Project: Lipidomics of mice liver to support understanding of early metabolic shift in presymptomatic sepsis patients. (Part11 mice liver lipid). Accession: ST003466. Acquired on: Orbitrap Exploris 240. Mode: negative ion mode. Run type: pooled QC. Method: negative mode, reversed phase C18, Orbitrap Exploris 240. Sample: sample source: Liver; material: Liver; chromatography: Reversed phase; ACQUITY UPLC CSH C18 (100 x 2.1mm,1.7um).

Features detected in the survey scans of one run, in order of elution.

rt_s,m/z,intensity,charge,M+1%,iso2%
405,747.116,2.8e5,1,68,-
405,806.196,2.6e5,-,-,-
405,1043.173,1.7e5,1,94,95
406,976.132,7.0e5,1,66,-
406,909.552,5.3e5,1,51,-
406,921.556,2.4e5,-,-,-
406,998.495,2.0e5,-,-,-
407,804.196,6.3e5,-,-,-
407,746.118,3.6e5,-,-,-
407,979.129,2.8e5,1,64,-
407,1050.511,2.0e5,-,-,-
407,855.131,1.7e5,-,-,-
407,1041.485,1.7e5,-,-,-
407,493.242,9.5e5,1,33,-
407,902.522,6.3e5,1,53,-
407,805.194,6.2e5,-,-,-
407,240.058,4.9e5,-,-,-
407,934.521,3.8e5,1,86,-
407,1110.475,3.1e5,1,52,-
407,882.211,3.0e5,1,43,-
407,299.026,2.5e5,-,-,-
407,639.037,2.4e5,1,60,48
407,806.495,2.1e5,-,-,-
407,1055.534,2.1e5,-,-,-
407,790.538,1.7e5,-,-,-
408,971.497,1.8e5,-,-,-
408,1027.145,1.8e5,1,97,-
408,981.521,1.3e6,-,-,-
408,1048.504,7.8e5,1,65,-
408,891.176,4.3e5,1,86,-
408,850.646,3.7e5,-,-,-
408,965.543,2.9e5,1,61,-
408,445.084,2.8e5,-,-,-
408,937.182,1.7e5,1,87,-
409,801.126,1.2e6,1,79,-
409,297.047,1.2e6,-,-,-
409,371.066,1.0e6,1,37,21
409,875.145,8.6e5,1,73,-
409,986.534,7.4e5,-,-,-
409,841.535,6.6e5,-,-,-
409,978.129,4.3e5,-,-,-
409,607.328,2.8e5,1,38,-
409,868.551,2.8e5,-,-,-
409,984.539,2.3e5,-,-,-
409,299.044,2.0e5,-,-,-
409,1064.480,1.7e5,-,-,-
409,988.542,1.7e5,-,-,-
410,849.111,8.3e5,1,82,76
410,823.114,1.7e5,-,-,-
410,909.518,1.8e5,1,92,-
410,921.149,1.7e5,1,63,-
411,814.560,4.4e5,-,-,-
411,987.537,4.4e5,-,-,-
411,1038.080,4.1e5,-,-,-
411,1116.492,3.5e5,-,-,-
411,1040.076,3.1e5,-,-,-
411,970.495,2.4e5,-,-,-
411,1038.482,1.9e5,-,-,-
411,1002.507,1.8e5,1,86,-
411,952.137,1.8e5,-,-,-
411,1178.463,1.7e5,1,65,-
411,809.100,1.7e5,-,-,-
412,1056.045,2.4e5,1,96,67
412,965.158,1.9e5,1,81,-
412,1054.523,1.7e5,-,-,-
412,929.132,1.2e6,1,71,102
412,1145.093,2.9e5,1,99,102
412,750.529,2.4e5,-,-,-
413,956.150,5.8e5,1,89,71
413,950.176,5.1e5,-,-,-
413,909.249,2.4e5,1,84,59
414,341.049,4.1e5,1,13,-
414,1030.050,3.8e5,1,66,43
414,1039.080,3.3e5,-,-,-
414,1028.052,3.2e5,1,93,-
414,1055.045,2.5e5,-,-,-
414,959.149,2.4e5,1,49,-
414,1041.077,1.9e5,1,68,-
414,299.002,6.7e5,-,-,-
414,799.138,3.7e5,1,77,-
416,252.997,2.4e5,-,-,-
416,204.974,2.2e5,-,-,-
417,782.637,5.8e5,1,47,16
417,1081.167,4.4e5,1,95,110
417,271.007,1.7e5,-,-,-
418,967.173,1.1e6,1,97,90
418,1027.230,1.9e5,1,89,86
418,1013.553,2.0e5,1,37,-
419,210.950,1.7e6,-,-,-
419,877.125,1.7e6,1,79,73
419,346.018,4.2e5,1,17,-
419,866.547,3.9e5,-,-,-
419,1005.151,2.8e5,1,66,-
419,924.131,2.6e5,1,74,45
419,228.960,2.5e5,-,-,-
419,1095.219,2.3e5,1,82,93
419,1004.151,2.2e5,-,-,-
419,1003.151,2.2e5,-,-,-
419,924.499,1.9e5,1,65,27
420,256.955,1.5e6,-,-,-
420,944.563,1.2e6,1,63,20
420,1006.533,7.0e5,1,55,19
420,1074.521,4.2e5,1,52,22
420,1030.170,1.7e5,1,89,98
420,1012.550,3.6e5,-,-,-
420,918.481,3.4e5,1,52,20
420,951.176,2.6e5,-,-,-
420,923.130,2.4e5,-,-,-
420,928.538,2.4e5,1,64,-
420,986.470,1.9e5,1,66,-
421,856.510,5.0e5,1,56,17
421,968.103,2.6e5,-,-,-
421,945.204,2.0e5,1,84,-
422,219.845,3.1e5,-,-,-
422,221.842,2.3e5,-,-,-
422,750.506,1.7e5,1,51,-
423,712.492,2.5e5,1,45,-
423,871.184,2.7e5,1,56,-
424,873.158,3.6e5,1,82,-
424,958.073,1.7e5,1,65,58
427,304.914,8.0e5,1,7,-
427,440.889,2.7e5,-,-,-
427,372.901,2.2e5,-,-,-
427,288.936,2.6e5,1,17,18
427,310.931,2.1e5,-,-,-
428,898.087,1.8e6,1,59,46
428,888.060,6.5e5,1,50,58
428,886.060,4.7e5,1,60,-
428,844.531,4.3e5,1,48,13
428,242.943,4.3e5,-,-,-
428,906.502,2.1e5,1,55,-
428,931.202,1.9e5,1,85,48
428,974.487,1.8e5,1,40,-
429,896.089,1.4e6,1,75,-
429,906.118,1.3e6,1,70,89
429,815.232,5.2e5,1,69,52
429,790.539,2.4e5,1,55,16
429,378.918,1.7e5,-,-,-
429,859.198,1.2e6,1,76,67
429,933.128,5.0e5,1,88,67
429,901.246,4.7e5,1,68,42
429,853.134,3.2e5,-,-,-
429,948.072,2.1e5,1,68,59
430,937.176,7.5e5,1,82,59
430,931.148,4.2e5,1,72,-
430,854.139,3.6e5,-,-,-
430,855.134,3.6e5,1,77,48
431,956.103,2.2e5,1,96,109
431,863.161,1.3e6,1,82,70
431,1083.494,4.1e5,1,66,25
431,1021.523,3.4e5,1,56,-
431,943.507,1.8e5,1,49,52
431,969.510,1.8e5,1,68,-
432,916.147,8.3e5,1,70,49
432,983.517,2.5e5,1,54,-
433,953.536,1.5e6,1,61,17
433,1015.507,9.7e5,1,50,17
433,1001.519,2.9e5,1,52,24
433,1025.509,2.1e5,-,-,-
433,727.108,1.4e6,1,70,56
433,893.154,1.2e6,-,-,-
433,895.154,9.7e5,1,49,24
433,421.226,1.8e5,-,-,-
433,655.067,1.7e5,1,61,-
434,801.126,7.0e5,-,-,-
434,802.127,5.9e5,-,-,-
434,803.108,4.0e5,-,-,-
434,224.027,3.4e5,-,-,-
434,804.109,3.4e5,1,66,35
434,892.176,2.8e5,-,-,-
434,461.116,2.7e5,1,43,34
434,240.058,2.6e5,-,-,-
434,910.523,2.2e5,1,48,-
435,957.521,5.7e5,-,-,-
435,803.120,4.0e5,-,-,-
435,373.045,2.8e5,-,-,-
435,225.025,2.3e5,-,-,-
435,371.066,1.2e6,1,41,24
435,445.084,3.2e5,1,47,33
435,299.026,3.1e5,1,23,-
436,877.214,1.1e6,1,82,80
436,298.047,3.6e5,-,-,-
436,299.043,2.5e5,-,-,-
437,297.047,1.7e6,-,-,-
437,1027.231,9.0e5,1,94,83
437,239.060,1.8e6,-,-,-
437,387.097,2.4e5,-,-,-
438,313.078,1.1e6,1,25,13
438,889.251,7.9e5,1,82,69
438,817.534,3.0e5,-,-,-
438,881.211,2.6e5,-,-,-
438,241.056,2.4e5,-,-,-
439,491.359,3.4e5,-,-,-
439,893.469,7.0e5,-,-,-
439,766.519,4.9e5,-,-,-
439,896.486,2.5e5,-,-,-
439,911.568,2.3e5,-,-,-
439,879.526,1.9e5,-,-,-
439,902.591,1.8e5,-,-,-
440,816.530,6.2e5,-,-,-
440,924.481,3.3e5,-,-,-
440,860.474,3.3e5,1,50,-
440,762.435,3.3e5,-,-,-
440,892.251,2.5e5,1,62,-
440,846.468,2.3e5,1,79,-
440,924.130,1.7e5,1,83,-
440,956.517,9.9e5,-,-,-
440,685.481,3.9e5,1,42,14
440,818.530,3.0e5,-,-,-
440,951.142,2.8e5,1,82,-
440,876.491,2.1e5,1,76,-
441,892.465,1.4e6,-,-,-
441,968.175,5.9e5,1,89,50
441,967.174,5.9e5,-,-,-
441,898.482,4.3e5,-,-,-
441,880.123,3.6e5,1,54,27
441,1024.504,3.6e5,-,-,-
441,962.535,3.5e5,1,55,24
441,878.522,3.2e5,-,-,-
441,884.518,2.0e5,-,-,-
441,940.540,1.9e5,1,67,-
441,958.523,1.7e5,-,-,-
442,249.978,4.9e5,-,-,-
442,960.452,4.0e5,1,67,28
442,235.926,3.4e5,-,-,-
442,231.932,3.1e5,-,-,-
442,820.466,2.4e5,1,46,-
442,225.897,2.1e5,-,-,-
442,923.130,2.0e5,-,-,-
442,1022.424,1.7e5,1,49,-
443,899.486,2.0e5,1,49,-
444,210.950,1.2e6,-,-,-
444,493.242,8.5e5,1,25,-
444,346.018,3.7e5,-,-,-
444,341.049,2.6e5,-,-,-
444,256.955,1.1e6,-,-,-
444,299.002,4.6e5,-,-,-
444,607.138,2.8e5,1,57,-
444,867.187,1.7e5,-,-,-
444,228.960,1.6e5,-,-,-
446,304.914,4.0e5,-,-,-
446,1045.172,2.7e5,1,50,-
446,288.936,2.2e5,-,-,-
446,920.561,1.0e6,1,58,-
446,892.173,6.3e5,-,-,-
446,339.200,1.7e5,-,-,-
447,922.076,9.1e5,1,92,87
447,843.550,3.3e5,1,65,-
447,982.090,2.3e5,-,-,-
447,749.526,2.2e5,-,-,-
447,869.562,2.0e5,-,-,-
448,982.534,6.2e5,1,64,-
448,876.155,4.9e5,-,-,-
448,986.469,3.9e5,-,-,-
448,1050.519,2.8e5,-,-,-
448,858.187,2.6e5,3,101,-
448,749.580,3.5e5,-,-,-
448,842.547,3.3e5,-,-,-
449,856.510,1.5e6,1,43,17
449,747.516,1.5e6,1,43,-
449,859.184,1.1e6,1,86,100
449,918.480,7.8e5,1,50,28
449,853.134,5.3e5,1,62,83
449,1044.171,3.1e5,-,-,-
449,522.086,2.4e5,-,-,-
449,813.127,2.2e5,-,-,-
450,918.206,5.9e5,1,79,58
450,864.576,3.6e5,-,-,-
450,861.548,1.6e6,1,65,17
450,746.049,7.5e5,-,-,-
450,567.088,6.4e5,1,47,-
450,744.027,6.0e5,-,-,-
450,811.128,6.0e5,-,-,-
450,227.492,2.5e5,-,-,-
451,671.100,1.7e6,1,50,53
451,864.167,3.8e5,-,-,-
452,744.228,1.6e6,-,-,-
452,203.087,1.2e6,-,-,-
452,656.070,8.7e5,-,-,-
452,931.149,7.4e5,1,60,-
452,657.066,6.7e5,-,-,-
452,746.224,5.5e5,-,-,-
452,580.496,5.3e5,-,-,-
452,521.084,4.2e5,-,-,-
452,227.497,3.0e5,-,-,-
452,655.067,1.2e6,-,-,-
452,953.125,7.5e5,1,76,95
452,201.071,6.7e5,-,-,-
452,203.074,6.0e5,-,-,-
452,773.111,4.3e5,-,-,-
452,569.086,3.9e5,-,-,-
452,744.561,2.8e5,-,-,-
453,823.155,4.3e5,-,-,-
453,371.066,2.7e5,-,-,-
454,686.151,1.1e6,-,-,-
454,742.537,5.8e5,-,-,-
454,1043.181,3.9e5,-,-,-
454,685.151,1.5e6,-,-,-
454,687.149,8.0e5,1,58,-
454,878.214,4.6e5,-,-,-
454,200.643,2.3e5,-,-,-
455,877.121,1.2e6,1,83,75
455,967.175,1.1e6,1,75,67
455,373.045,4.3e5,-,-,-
455,952.145,3.0e5,-,-,-
455,891.177,2.3e5,-,-,-
455,419.051,1.8e5,-,-,-
456,872.553,6.4e5,-,-,-
456,889.251,3.4e5,1,87,65
456,644.106,2.6e5,-,-,-
456,743.543,2.1e5,-,-,-
457,639.126,5.2e5,1,50,-
457,917.543,3.5e5,-,-,-
457,638.148,2.3e5,-,-,-
457,923.135,2.1e5,-,-,-
457,641.106,1.6e6,1,48,40
457,491.090,2.4e5,-,-,-
457,1013.091,1.9e5,-,-,-
457,523.061,1.7e5,-,-,-
458,887.528,3.9e5,1,38,-
458,855.526,3.5e5,-,-,-
458,637.148,3.2e5,-,-,-
459,445.085,1.7e6,1,31,23
459,792.532,1.4e6,1,46,37
459,819.550,5.7e5,-,-,-
459,667.200,5.5e5,-,-,-
459,886.522,4.0e5,-,-,-
459,950.494,2.1e5,1,65,-
459,873.556,2.0e5,-,-,-
459,993.486,1.9e5,-,-,-
459,842.206,1.9e5,-,-,-
459,860.519,4.3e5,-,-,-
459,916.540,3.5e5,-,-,-
459,922.493,3.1e5,1,54,-
459,857.118,2.6e5,-,-,-
459,858.116,2.3e5,-,-,-
460,829.193,1.3e6,1,70,49
460,854.522,7.1e5,-,-,-
460,1062.476,3.2e5,-,-,-
460,683.172,2.2e5,-,-,-
461,1000.505,8.1e5,1,49,24
461,938.534,8.0e5,1,46,16
461,607.328,2.8e5,-,-,-
461,828.196,2.2e5,-,-,-
461,954.510,2.2e5,1,60,-
461,936.539,2.0e5,1,61,-
461,990.482,1.9e5,-,-,-
461,794.169,1.5e6,-,-,-
461,892.084,1.3e6,1,84,94
461,820.191,4.7e5,1,79,70
461,952.093,2.6e5,-,-,-
461,953.092,2.5e5,1,52,-
461,861.521,2.3e5,1,78,-
461,1007.533,2.3e5,1,47,-
461,1130.462,2.0e5,-,-,-
461,900.120,1.9e5,1,74,-
461,1006.522,1.9e5,-,-,-
461,916.164,1.7e5,1,86,-
463,1068.492,3.1e5,1,57,-
463,493.242,7.0e5,-,-,-
463,299.002,5.0e5,-,-,-
463,346.018,4.1e5,-,-,-
463,688.492,2.8e5,-,-,-
463,204.974,2.0e5,-,-,-
464,221.025,9.0e5,1,9,-
465,256.955,1.1e6,-,-,-
465,341.049,3.2e5,-,-,-
465,252.997,1.8e5,-,-,-
465,210.950,1.3e6,-,-,-
465,494.245,2.2e5,-,-,-
465,228.960,1.7e5,-,-,-
466,862.091,1.0e6,1,68,85
466,872.119,6.7e5,1,65,48
466,854.060,4.6e5,1,57,39
466,852.063,3.8e5,1,75,-
466,932.100,2.5e5,-,-,-
466,933.107,2.5e5,1,70,41
466,976.132,2.3e5,1,89,-
466,311.169,2.0e5,-,-,-
467,207.976,2.4e5,-,-,-
467,249.978,2.3e5,-,-,-
467,912.536,1.7e5,1,80,-
467,818.547,4.5e5,-,-,-
467,964.545,4.2e5,1,47,19
467,786.528,2.9e5,1,55,-
467,820.550,2.8e5,1,44,-
467,1009.144,2.4e5,-,-,-
467,903.155,2.3e5,1,84,70
468,948.181,1.1e6,1,86,-
468,939.161,5.6e5,1,81,81
468,1026.521,4.3e5,1,57,-
468,929.131,1.7e5,1,81,-
469,896.563,1.6e6,1,51,17
469,958.533,8.6e5,1,52,22
469,864.575,8.2e5,1,57,17
469,815.177,7.2e5,1,75,-
469,877.123,6.0e5,-,-,-
469,820.155,3.7e5,1,49,21
469,931.142,2.3e5,-,-,-
470,947.181,1.3e6,-,-,-
